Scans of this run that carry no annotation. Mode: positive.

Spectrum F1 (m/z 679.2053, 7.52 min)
337.1027 (0.464)
338.1053 (0.123)
339.1094 (0.048)
365.1327 (1.000)
366.1375 (0.175)
367.1415 (0.069)

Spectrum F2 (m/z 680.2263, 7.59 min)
337.1030 (0.607)
338.1051 (0.112)
365.1331 (1.000)
366.1362 (0.148)

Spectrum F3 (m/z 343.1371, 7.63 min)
91.0570 (0.052)
105.0318 (0.306)
106.0356 (0.067)
123.0497 (0.056)
163.0732 (1.000)
163.9028 (0.046)
164.0768 (0.198)
244.1107 (0.044)
318.9875 (0.062)
327.1961 (0.048)

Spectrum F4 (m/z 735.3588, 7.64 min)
231.1993 (0.545)
236.9512 (0.477)
251.0428 (0.500)
400.7629 (0.636)
560.0205 (0.500)
615.4414 (0.932)
616.4474 (0.886)
633.4504 (0.568)
634.4521 (1.000)
723.8019 (0.568)

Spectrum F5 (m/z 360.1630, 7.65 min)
105.0318 (0.314)
163.0738 (1.000)
164.0775 (0.143)

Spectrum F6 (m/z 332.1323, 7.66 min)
103.1246 (0.064)
105.0317 (0.373)
106.0361 (0.071)
116.9706 (0.071)
149.0571 (1.000)
150.0594 (0.257)
162.9142 (0.061)
189.0491 (0.074)
199.1304 (0.064)
295.8830 (0.074)

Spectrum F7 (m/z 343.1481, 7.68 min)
105.0324 (0.161)
163.0726 (1.000)
164.0772 (0.113)
301.1316 (0.063)
327.0752 (0.066)
341.1589 (0.053)

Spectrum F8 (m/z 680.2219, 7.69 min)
337.1019 (0.592)
338.1059 (0.110)
365.1326 (1.000)
366.1359 (0.274)
367.1391 (0.084)

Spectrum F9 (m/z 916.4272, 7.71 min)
177.0885 (0.519)
229.9194 (0.370)
247.9289 (0.327)
250.9114 (0.537)
321.9232 (0.469)
453.9564 (0.278)
545.2332 (0.271)
565.9601 (0.469)
677.9764 (0.821)
789.9877 (1.000)

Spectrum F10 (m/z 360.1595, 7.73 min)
105.0321 (0.316)
163.0736 (1.000)
164.0751 (0.160)

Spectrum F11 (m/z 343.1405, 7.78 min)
105.0317 (0.248)
106.0356 (0.064)
163.0730 (1.000)
164.0776 (0.125)
217.0805 (0.040)
341.2633 (0.046)

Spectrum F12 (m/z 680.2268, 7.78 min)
337.1028 (0.422)
338.1027 (0.073)
339.1060 (0.044)
365.1337 (1.000)
366.1355 (0.214)
367.1370 (0.056)

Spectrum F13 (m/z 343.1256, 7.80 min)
105.0314 (0.308)
107.9631 (0.059)
163.0737 (1.000)
164.0791 (0.137)
165.0752 (0.075)
203.1314 (0.072)
228.0841 (0.062)
246.0343 (0.062)
291.1960 (0.062)
337.9571 (0.072)

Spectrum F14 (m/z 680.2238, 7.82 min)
337.1021 (0.606)
338.1038 (0.111)
365.1333 (1.000)
366.1369 (0.207)
367.1395 (0.063)

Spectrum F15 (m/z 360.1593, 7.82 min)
91.0537 (0.046)
104.9620 (0.057)
105.0322 (0.289)
163.0731 (1.000)
164.0765 (0.322)
165.0753 (0.046)
282.2448 (0.044)
301.0627 (0.044)

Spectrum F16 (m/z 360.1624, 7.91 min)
105.0315 (0.169)
106.0347 (0.049)
163.0735 (1.000)
164.0773 (0.114)

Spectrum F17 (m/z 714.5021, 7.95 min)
146.0935 (0.192)
177.0879 (1.000)
254.1424 (0.171)
337.1020 (0.226)
338.1052 (0.240)
365.1270 (0.493)
372.1309 (0.171)
377.2054 (0.185)
439.8990 (0.192)
697.4984 (0.185)

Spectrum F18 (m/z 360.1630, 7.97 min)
105.0321 (0.335)
106.0358 (0.051)
163.0736 (1.000)
164.0776 (0.114)

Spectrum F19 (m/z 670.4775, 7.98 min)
105.0331 (0.811)
133.0884 (0.649)
155.0978 (0.703)
163.0740 (0.676)
278.1809 (0.622)
300.2971 (0.622)
337.1012 (0.838)
343.1557 (0.784)
443.2498 (0.784)
625.4875 (1.000)

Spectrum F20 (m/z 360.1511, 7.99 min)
105.0317 (0.283)
106.0336 (0.047)
163.0737 (1.000)
164.0762 (0.154)

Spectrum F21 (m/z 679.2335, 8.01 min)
337.1029 (0.709)
338.1053 (0.146)
365.1337 (1.000)
366.1372 (0.347)
367.1386 (0.067)

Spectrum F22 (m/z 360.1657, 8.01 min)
105.0318 (0.322)
106.0339 (0.046)
129.0536 (0.055)
163.0732 (1.000)
164.0748 (0.131)

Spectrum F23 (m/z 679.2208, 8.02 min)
337.1021 (0.523)
338.1070 (0.111)
365.1336 (1.000)
366.1353 (0.172)

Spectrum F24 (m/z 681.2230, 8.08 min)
337.1023 (0.453)
338.1058 (0.127)
365.1335 (1.000)
366.1394 (0.194)
367.1448 (0.070)

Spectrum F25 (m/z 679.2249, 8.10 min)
337.1032 (0.567)
338.1050 (0.074)
365.1326 (1.000)
366.1377 (0.166)
367.1385 (0.041)

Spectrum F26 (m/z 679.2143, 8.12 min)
337.1023 (0.445)
338.1024 (0.086)
365.1329 (1.000)
366.1374 (0.180)

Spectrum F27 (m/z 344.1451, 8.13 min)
105.0332 (0.345)
106.0348 (0.073)
129.0530 (0.060)
163.0727 (1.000)
164.0762 (0.230)
165.0809 (0.047)
179.1152 (0.047)
181.9575 (0.057)
211.1689 (0.052)
290.0435 (0.047)

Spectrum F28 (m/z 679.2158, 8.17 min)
337.1023 (0.434)
338.1050 (0.087)
365.1332 (1.000)
366.1360 (0.243)

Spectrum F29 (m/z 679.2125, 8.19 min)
337.1016 (0.569)
338.1056 (0.080)
365.1338 (1.000)
366.1364 (0.280)
367.1411 (0.045)

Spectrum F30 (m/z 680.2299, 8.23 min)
337.1024 (0.446)
338.1071 (0.108)
365.1330 (1.000)
366.1365 (0.200)
367.1381 (0.043)

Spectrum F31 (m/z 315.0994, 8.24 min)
105.0321 (0.303)
131.0869 (0.070)
149.0581 (1.000)
150.0611 (0.240)
163.0741 (0.080)
177.0895 (0.253)
212.2016 (0.073)
216.1207 (0.070)
256.8948 (0.070)
313.1623 (0.170)

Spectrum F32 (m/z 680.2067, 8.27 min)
337.1025 (0.642)
338.1061 (0.121)
365.1334 (1.000)
366.1376 (0.224)
367.1387 (0.060)

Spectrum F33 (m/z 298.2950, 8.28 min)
105.0353 (0.475)
107.9651 (0.550)
186.1897 (0.725)
239.2336 (0.525)
257.2432 (0.875)
263.1237 (0.600)
265.1382 (0.450)
275.2607 (0.600)
296.2011 (0.600)
296.2867 (1.000)

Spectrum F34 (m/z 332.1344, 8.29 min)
105.0320 (0.160)
107.9630 (0.053)
116.9792 (0.049)
144.1345 (0.047)
149.0573 (1.000)
150.0616 (0.164)
249.1187 (0.051)
250.8602 (0.042)
317.1686 (0.053)
330.2421 (0.049)

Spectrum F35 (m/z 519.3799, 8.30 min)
111.0441 (0.532)
177.0881 (0.677)
178.0903 (0.436)
191.0993 (0.419)
392.7318 (0.468)
399.1749 (0.516)
510.8854 (0.871)
511.3838 (0.629)
513.3657 (0.661)
516.2501 (1.000)

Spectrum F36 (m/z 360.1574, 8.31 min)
105.0314 (0.224)
163.0733 (1.000)
164.0769 (0.146)

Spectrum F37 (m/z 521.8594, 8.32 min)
115.1124 (0.298)
173.1529 (0.777)
212.1784 (0.287)
337.0985 (0.330)
381.1075 (0.404)
510.8888 (0.522)
511.3940 (0.809)
513.3643 (1.000)
513.8660 (0.351)
519.3982 (0.458)

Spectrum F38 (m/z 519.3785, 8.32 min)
142.1127 (0.242)
177.0885 (1.000)
178.0922 (0.716)
191.1625 (0.232)
243.1642 (0.253)
326.1432 (0.242)
357.2825 (0.242)
499.2281 (0.295)
511.8935 (0.295)
513.3641 (0.421)

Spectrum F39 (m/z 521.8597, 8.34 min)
117.0899 (0.738)
177.0880 (0.666)
267.1556 (0.500)
286.2906 (0.548)
337.1002 (0.572)
407.3250 (0.524)
510.8912 (1.000)
518.9059 (0.572)
519.4047 (0.762)
519.8964 (0.714)

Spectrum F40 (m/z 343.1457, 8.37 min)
105.0318 (0.418)
106.0316 (0.050)
153.0004 (0.050)
162.1209 (0.043)
163.0732 (1.000)
164.0754 (0.165)
165.0795 (0.052)
209.0249 (0.047)
341.2631 (0.052)

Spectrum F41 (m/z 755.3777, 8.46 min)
133.0838 (0.080)
204.9829 (0.086)
231.1901 (0.080)
233.1713 (0.151)
289.2482 (0.080)
338.2565 (0.083)
365.1335 (1.000)
366.1328 (0.172)
420.2783 (0.077)
538.4205 (0.086)

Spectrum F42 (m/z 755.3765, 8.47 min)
173.1565 (0.125)
195.1358 (0.088)
227.2290 (0.096)
233.1714 (0.083)
302.6999 (0.100)
337.0991 (0.129)
365.1333 (1.000)
366.1334 (0.571)
673.4511 (0.088)
752.0713 (0.104)

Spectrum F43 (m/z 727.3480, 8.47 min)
107.9692 (0.080)
217.1917 (0.083)
265.1042 (0.094)
337.1007 (1.000)
338.1030 (0.217)
365.1300 (0.105)
413.2699 (0.087)
438.9532 (0.091)
724.5829 (0.116)
725.0861 (0.083)

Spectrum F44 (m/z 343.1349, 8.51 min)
105.0323 (0.410)
106.0320 (0.099)
162.9092 (0.064)
163.0731 (1.000)
164.0745 (0.110)
218.9210 (0.073)
241.2274 (0.055)
279.1403 (0.064)
309.1960 (0.055)
341.3537 (0.096)

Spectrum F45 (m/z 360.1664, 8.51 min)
105.0313 (0.385)
106.0367 (0.065)
163.0732 (1.000)
164.0754 (0.124)

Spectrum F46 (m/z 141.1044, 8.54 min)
98.9620 (0.295)
99.9671 (0.256)
112.0853 (1.000)
121.0371 (0.321)

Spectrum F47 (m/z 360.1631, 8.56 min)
105.0319 (0.491)
163.0734 (1.000)
164.0781 (0.234)

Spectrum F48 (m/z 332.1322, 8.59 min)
105.0326 (0.350)
116.9986 (0.062)
149.0567 (1.000)
150.0631 (0.119)
151.0687 (0.062)
176.9902 (0.069)
197.9762 (0.072)
198.8695 (0.075)
249.9133 (0.066)

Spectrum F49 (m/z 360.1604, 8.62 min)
105.0317 (0.238)
106.0345 (0.047)
163.0734 (1.000)
164.0761 (0.152)

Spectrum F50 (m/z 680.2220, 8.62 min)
337.1018 (0.565)
338.1044 (0.126)
365.1335 (1.000)
366.1364 (0.243)

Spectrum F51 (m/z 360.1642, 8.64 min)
105.0316 (0.489)
106.0351 (0.043)
163.0736 (1.000)
164.0758 (0.152)

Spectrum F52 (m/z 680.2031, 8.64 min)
337.1014 (0.499)
338.1047 (0.081)
365.1334 (1.000)
366.1374 (0.227)

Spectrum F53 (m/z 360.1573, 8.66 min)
105.0315 (0.242)
163.0734 (1.000)
164.0761 (0.113)

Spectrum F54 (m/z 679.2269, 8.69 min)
337.1020 (0.439)
338.1055 (0.104)
365.1331 (1.000)
366.1360 (0.290)

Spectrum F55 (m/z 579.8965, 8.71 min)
115.1097 (0.191)
173.1519 (0.426)
267.1535 (0.178)
338.1069 (0.230)
568.9314 (0.322)
569.4331 (0.322)
569.9301 (0.200)
571.9136 (0.287)
577.4438 (1.000)
577.9515 (0.539)

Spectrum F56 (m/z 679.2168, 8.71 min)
177.0928 (0.040)
337.1023 (0.603)
338.1061 (0.140)
339.1118 (0.054)
365.1343 (1.000)
366.1365 (0.235)

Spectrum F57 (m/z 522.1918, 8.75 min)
123.0445 (0.760)
177.0905 (0.800)
195.1386 (0.960)
197.1015 (0.800)
268.9672 (0.760)
336.1647 (0.960)
349.3711 (0.960)
365.1290 (1.000)
399.1804 (0.880)
481.2773 (0.840)

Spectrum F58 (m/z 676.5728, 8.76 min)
283.2618 (0.093)
337.1027 (0.524)
338.1071 (0.124)
365.1324 (1.000)
366.1363 (0.167)

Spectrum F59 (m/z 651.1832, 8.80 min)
111.1112 (0.044)
307.2518 (0.046)
337.1024 (1.000)
338.1065 (0.213)
339.1035 (0.118)
439.3700 (0.041)
647.3748 (0.041)
648.4324 (0.048)

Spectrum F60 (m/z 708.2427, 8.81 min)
365.1339 (1.000)
366.1358 (0.257)
367.1372 (0.105)

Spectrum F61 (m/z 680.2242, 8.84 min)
337.1028 (0.588)
338.1082 (0.149)
365.1335 (1.000)
366.1366 (0.257)
367.1379 (0.089)

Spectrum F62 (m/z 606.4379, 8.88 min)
173.1516 (0.325)
261.1036 (0.383)
365.1365 (0.733)
365.2903 (0.292)
365.7921 (0.242)
366.1361 (0.358)
521.2311 (0.300)
597.9530 (1.000)
598.4553 (0.600)
598.9556 (0.608)

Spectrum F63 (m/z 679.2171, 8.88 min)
337.1017 (0.657)
338.1031 (0.135)
339.1105 (0.042)
365.1328 (1.000)
366.1375 (0.289)
367.1370 (0.098)
439.1993 (0.040)
495.2653 (0.050)
663.4514 (0.076)
664.4514 (0.055)

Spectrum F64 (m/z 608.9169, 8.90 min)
115.1106 (0.149)
173.1512 (0.192)
231.1928 (0.152)
597.9527 (0.543)
598.4539 (0.278)
600.4264 (0.136)
600.9250 (0.209)
606.4683 (1.000)
606.9678 (0.815)
607.4128 (0.192)

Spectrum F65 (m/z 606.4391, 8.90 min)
115.1081 (0.400)
173.1494 (0.391)
243.1728 (0.372)
298.7359 (0.352)
365.1320 (0.486)
521.2156 (0.362)
597.9540 (1.000)
598.4576 (0.571)
598.9522 (0.305)
600.9366 (0.295)

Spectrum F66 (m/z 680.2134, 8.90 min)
337.1019 (0.470)
338.1065 (0.104)
365.1340 (1.000)
366.1383 (0.269)
367.1390 (0.079)
495.2664 (0.047)
551.3233 (0.046)
663.4489 (0.062)

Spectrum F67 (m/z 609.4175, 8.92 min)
173.1520 (0.207)
231.1922 (0.172)
595.3188 (0.145)
597.9518 (0.293)
598.4500 (0.325)
598.9567 (0.167)
600.4267 (0.357)
606.4659 (0.919)
606.9691 (1.000)
607.4700 (0.589)

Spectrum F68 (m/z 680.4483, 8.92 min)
327.0734 (0.087)
337.1023 (0.479)
338.1058 (0.092)
365.1338 (1.000)
366.1380 (0.244)
383.1401 (0.060)
439.2015 (0.098)
495.2632 (0.071)
663.4512 (0.172)
664.4558 (0.086)

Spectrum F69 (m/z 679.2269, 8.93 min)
337.1023 (0.508)
338.1052 (0.130)
365.1340 (1.000)
366.1372 (0.157)
367.1402 (0.045)
383.1377 (0.069)
439.2044 (0.060)
663.4518 (0.149)
664.4570 (0.108)
665.4526 (0.045)

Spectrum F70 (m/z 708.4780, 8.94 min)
321.1289 (0.041)
365.1341 (1.000)
366.1369 (0.257)
383.1399 (0.095)
439.2047 (0.050)
663.4543 (0.110)
664.4587 (0.096)

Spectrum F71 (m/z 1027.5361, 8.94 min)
365.1330 (1.000)
366.1353 (0.390)
367.1473 (0.076)
496.2681 (0.181)
664.4474 (0.072)
685.4298 (0.181)
686.4493 (0.173)
703.4294 (0.072)
733.8661 (0.076)
1024.8867 (0.072)

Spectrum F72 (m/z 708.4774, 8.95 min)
365.1339 (1.000)
366.1355 (0.200)
367.1391 (0.048)
383.1400 (0.089)
439.2027 (0.098)
495.2655 (0.054)
663.4534 (0.133)
664.4601 (0.120)

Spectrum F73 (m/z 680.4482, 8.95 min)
327.0748 (0.047)
337.1022 (0.502)
338.1059 (0.167)
365.1335 (1.000)
366.1385 (0.182)
367.1427 (0.054)
383.1385 (0.113)
439.2020 (0.134)
663.4529 (0.266)
664.4547 (0.114)

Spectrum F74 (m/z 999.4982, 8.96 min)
173.1502 (0.102)
231.2054 (0.060)
291.2095 (0.055)
337.1020 (1.000)
338.1045 (0.090)
365.1571 (0.060)
621.4315 (0.062)
685.4316 (0.082)
686.4305 (0.085)
876.8790 (0.075)

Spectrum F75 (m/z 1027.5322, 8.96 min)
348.3091 (0.049)
357.2826 (0.062)
365.1330 (1.000)
366.1384 (0.180)
367.1415 (0.106)
391.1890 (0.059)
495.2961 (0.054)
685.4311 (0.064)
686.4513 (0.079)
687.4402 (0.059)

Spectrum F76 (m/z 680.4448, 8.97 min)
327.0758 (0.057)
337.1019 (0.591)
338.1047 (0.091)
365.1334 (1.000)
366.1375 (0.297)
383.1378 (0.109)
439.2007 (0.098)
495.2656 (0.088)
663.4531 (0.339)
664.4539 (0.155)

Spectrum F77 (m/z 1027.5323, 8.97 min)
314.1731 (0.070)
322.9412 (0.080)
365.1333 (1.000)
366.1350 (0.399)
443.3253 (0.073)
455.1960 (0.077)
495.2532 (0.109)
496.2540 (0.080)
663.4449 (0.089)
685.4287 (0.172)

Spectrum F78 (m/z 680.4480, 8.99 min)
327.0762 (0.076)
337.1035 (0.402)
338.1050 (0.112)
365.1330 (1.000)
366.1368 (0.319)
367.1402 (0.050)
383.1378 (0.124)
439.2036 (0.113)
663.4510 (0.217)
664.4513 (0.138)

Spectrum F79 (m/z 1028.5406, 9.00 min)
107.9692 (0.076)
216.9252 (0.087)
243.0968 (0.185)
291.8953 (0.087)
338.1033 (0.076)
365.1335 (1.000)
366.1362 (0.313)
447.8875 (0.084)
496.1815 (0.091)
685.4305 (0.185)

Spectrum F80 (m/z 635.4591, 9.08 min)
117.0893 (0.544)
173.1567 (0.485)
283.2539 (0.317)
328.9175 (0.277)
337.1024 (0.495)
357.8014 (0.336)
365.1330 (0.406)
626.9730 (1.000)
629.4418 (0.564)
629.9606 (0.356)

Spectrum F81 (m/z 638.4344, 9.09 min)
97.0646 (0.096)
115.1118 (0.147)
117.0911 (0.143)
173.1505 (0.235)
337.0994 (0.113)
626.9713 (0.143)
627.4897 (0.126)
635.4851 (1.000)
635.9852 (0.594)
636.4927 (0.287)

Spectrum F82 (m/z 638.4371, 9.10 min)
173.1520 (0.146)
243.1736 (0.129)
365.1353 (0.118)
626.9755 (0.190)
627.4720 (0.209)
629.4519 (0.154)
635.3514 (0.127)
635.4901 (1.000)
635.9882 (0.573)
636.4904 (0.713)

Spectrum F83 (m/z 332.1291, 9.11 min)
105.0322 (0.245)
139.0812 (0.049)
149.0577 (1.000)
150.0606 (0.149)
151.0663 (0.049)
181.9468 (0.043)
209.1169 (0.043)
287.8638 (0.045)
329.1555 (0.043)

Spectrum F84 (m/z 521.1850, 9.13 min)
105.0303 (1.000)
139.1446 (0.541)
233.0715 (0.621)
299.2372 (0.595)
351.1276 (0.541)
351.1909 (0.568)
477.2951 (0.568)
499.3354 (0.595)
507.3912 (0.568)
518.3094 (0.595)

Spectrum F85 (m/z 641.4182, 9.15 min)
173.1497 (0.163)
272.1953 (0.129)
325.2053 (0.119)
365.1382 (0.139)
614.1677 (0.129)
629.4451 (0.287)
629.9562 (0.188)
637.9670 (1.000)
638.4681 (0.975)
638.9705 (0.539)

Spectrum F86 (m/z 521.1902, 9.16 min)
124.0457 (0.591)
159.9639 (0.568)
178.0950 (1.000)
179.0994 (0.568)
300.3526 (0.545)
303.9329 (0.613)
337.1072 (0.818)
477.3088 (0.591)
518.3774 (0.591)
519.3692 (0.682)

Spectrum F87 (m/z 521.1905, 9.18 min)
105.0333 (0.615)
123.9372 (0.590)
173.1812 (0.564)
274.0090 (0.641)
285.2826 (0.590)
298.3352 (1.000)
365.1432 (0.641)
368.3024 (0.666)
477.3070 (0.641)
479.4261 (0.564)

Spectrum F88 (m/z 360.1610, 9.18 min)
105.0319 (0.325)
163.0739 (1.000)
164.0756 (0.131)

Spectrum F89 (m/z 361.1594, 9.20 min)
105.0314 (0.260)
163.0738 (1.000)
164.0777 (0.134)

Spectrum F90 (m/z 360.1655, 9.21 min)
105.0316 (0.319)
106.0344 (0.055)
107.9610 (0.045)
163.0732 (1.000)
164.0751 (0.205)

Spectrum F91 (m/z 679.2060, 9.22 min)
337.1024 (0.545)
338.1052 (0.129)
365.1339 (1.000)
366.1369 (0.283)

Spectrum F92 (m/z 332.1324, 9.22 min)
105.0321 (0.246)
106.0408 (0.056)
117.8885 (0.051)
149.0585 (1.000)
150.0625 (0.148)
162.9117 (0.051)
185.8779 (0.051)
198.9818 (0.047)
231.0543 (0.047)
313.2331 (0.056)

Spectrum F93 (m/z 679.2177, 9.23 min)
337.1025 (0.596)
338.1028 (0.110)
365.1331 (1.000)
366.1366 (0.297)
367.1375 (0.049)

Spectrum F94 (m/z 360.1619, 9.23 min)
105.0318 (0.429)
106.0379 (0.057)
163.0736 (1.000)
164.0779 (0.117)

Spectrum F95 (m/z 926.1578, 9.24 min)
173.1527 (0.047)
231.1956 (0.052)
789.9825 (0.044)
922.0095 (1.000)
923.0106 (0.582)
924.0151 (0.144)

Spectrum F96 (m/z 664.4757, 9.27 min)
117.0923 (0.281)
231.1961 (0.281)
337.1070 (0.392)
353.0860 (0.311)
365.1333 (1.000)
366.1379 (0.222)
498.9087 (0.237)
623.3113 (0.230)
657.0040 (0.281)
662.1739 (0.348)

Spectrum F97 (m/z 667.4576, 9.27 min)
115.1184 (0.169)
128.9536 (0.151)
159.1375 (0.261)
298.7489 (0.174)
407.1925 (0.174)
656.4972 (0.186)
664.5068 (0.913)
665.0135 (1.000)
665.5131 (0.692)
665.8588 (0.192)

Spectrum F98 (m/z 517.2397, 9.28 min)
105.0324 (0.337)
176.9559 (0.077)
177.0885 (1.000)
178.0913 (0.175)
277.0548 (0.081)
324.1679 (0.095)
377.1919 (0.140)
381.1017 (0.081)
477.3084 (0.084)
515.3531 (0.203)

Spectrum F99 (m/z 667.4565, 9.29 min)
115.1110 (0.246)
173.1538 (0.243)
308.2354 (0.127)
313.1978 (0.130)
655.9860 (0.148)
656.5023 (0.215)
659.4793 (0.176)
664.5096 (1.000)
665.0074 (0.774)
665.5157 (0.465)

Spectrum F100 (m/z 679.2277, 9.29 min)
283.2612 (0.066)
337.1029 (0.602)
338.1047 (0.113)
365.1335 (1.000)
366.1371 (0.297)
367.1389 (0.095)

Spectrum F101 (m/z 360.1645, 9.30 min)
105.0320 (0.357)
163.0733 (1.000)
164.0770 (0.137)

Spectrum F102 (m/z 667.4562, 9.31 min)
115.1108 (0.147)
173.1502 (0.124)
231.1924 (0.071)
655.9857 (0.085)
656.4945 (0.141)
657.0009 (0.066)
658.4783 (0.108)
664.5103 (1.000)
665.0083 (0.566)
665.5148 (0.379)

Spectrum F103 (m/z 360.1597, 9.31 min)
105.0316 (0.393)
106.0349 (0.056)
163.0734 (1.000)
164.0768 (0.167)

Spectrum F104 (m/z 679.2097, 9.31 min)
337.1042 (0.593)
338.1054 (0.103)
365.1330 (1.000)
366.1371 (0.269)
367.1379 (0.059)
676.6046 (0.040)

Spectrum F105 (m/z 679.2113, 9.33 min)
337.1016 (0.410)
338.1076 (0.097)
365.1339 (1.000)
366.1349 (0.195)
367.1394 (0.040)

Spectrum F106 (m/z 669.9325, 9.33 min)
117.0879 (0.108)
173.1508 (0.137)
231.1920 (0.113)
365.1330 (0.151)
658.9743 (0.134)
666.0142 (0.110)
666.9855 (0.900)
667.1819 (0.110)
667.4877 (1.000)
667.9897 (0.777)

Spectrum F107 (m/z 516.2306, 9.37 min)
105.0299 (0.318)
106.0402 (0.103)
177.0888 (1.000)
178.0986 (0.146)
179.1020 (0.119)
194.1291 (0.100)
315.1679 (0.088)
365.1386 (0.126)
371.7940 (0.092)
377.1873 (0.398)

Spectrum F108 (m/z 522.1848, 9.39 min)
105.0332 (1.000)
155.0906 (0.722)
163.0692 (0.555)
177.0882 (0.583)
294.9435 (0.583)
298.9347 (0.528)
350.8036 (0.611)
441.3145 (0.611)
491.3618 (0.555)
507.4181 (0.611)

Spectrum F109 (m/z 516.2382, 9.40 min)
105.0331 (0.116)
123.0445 (0.070)
177.0892 (1.000)
178.0940 (0.128)
191.0609 (0.070)
287.9616 (0.075)
365.1311 (0.075)
377.1916 (0.145)
477.3055 (0.084)
513.3737 (0.072)

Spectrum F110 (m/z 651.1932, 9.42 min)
337.1035 (1.000)
338.1069 (0.228)
339.1068 (0.115)
649.4793 (0.046)

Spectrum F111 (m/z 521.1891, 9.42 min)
177.0880 (1.000)
257.1498 (0.611)
266.1672 (0.695)
282.9499 (0.611)
337.1534 (0.611)
352.9030 (0.667)
353.2578 (0.667)
365.1343 (0.611)
377.1879 (0.611)
519.2697 (0.639)

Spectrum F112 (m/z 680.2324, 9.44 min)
337.1022 (0.636)
338.1048 (0.145)
365.1328 (1.000)
366.1364 (0.210)
367.1367 (0.056)

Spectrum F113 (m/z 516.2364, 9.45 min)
105.0310 (0.153)
123.0434 (0.071)
177.0874 (1.000)
178.0912 (0.198)
239.1445 (0.074)
265.9580 (0.080)
306.1481 (0.074)
365.1347 (0.112)
377.1907 (0.150)
378.1898 (0.100)

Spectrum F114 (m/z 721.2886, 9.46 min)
117.0879 (0.703)
175.1278 (0.703)
337.2775 (0.649)
365.1401 (1.000)
365.2826 (0.622)
521.4144 (0.703)
562.3284 (0.676)
575.6021 (0.649)
582.2274 (0.622)
718.3852 (0.730)

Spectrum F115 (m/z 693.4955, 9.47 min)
117.0885 (0.431)
268.8598 (0.414)
327.7504 (0.431)
339.0984 (0.448)
365.1337 (0.724)
381.1144 (0.672)
382.1153 (0.638)
684.9335 (0.466)
691.4575 (0.552)
691.5144 (1.000)

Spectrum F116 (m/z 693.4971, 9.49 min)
115.1075 (1.000)
117.0976 (0.482)
233.1737 (0.482)
243.1708 (0.464)
354.0808 (0.536)
365.1332 (0.482)
381.1054 (0.893)
388.2732 (0.464)
685.0121 (0.661)
686.0100 (0.679)

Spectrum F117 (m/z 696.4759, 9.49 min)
173.1521 (0.132)
365.1310 (0.142)
381.1065 (0.128)
485.3491 (0.108)
685.0152 (0.132)
685.5225 (0.118)
693.5266 (0.936)
693.6121 (0.112)
694.0292 (1.000)
694.5334 (0.378)

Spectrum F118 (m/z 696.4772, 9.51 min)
115.1100 (0.159)
173.1492 (0.094)
233.1757 (0.082)
272.9207 (0.070)
685.0082 (0.117)
685.5126 (0.144)
686.5213 (0.082)
693.5298 (0.644)
694.0306 (1.000)
694.5327 (0.366)

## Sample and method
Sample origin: Homo sapiens
Acquired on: maXis
Preparation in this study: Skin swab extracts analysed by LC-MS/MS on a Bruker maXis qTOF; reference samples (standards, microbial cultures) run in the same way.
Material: skin swab
Dataset: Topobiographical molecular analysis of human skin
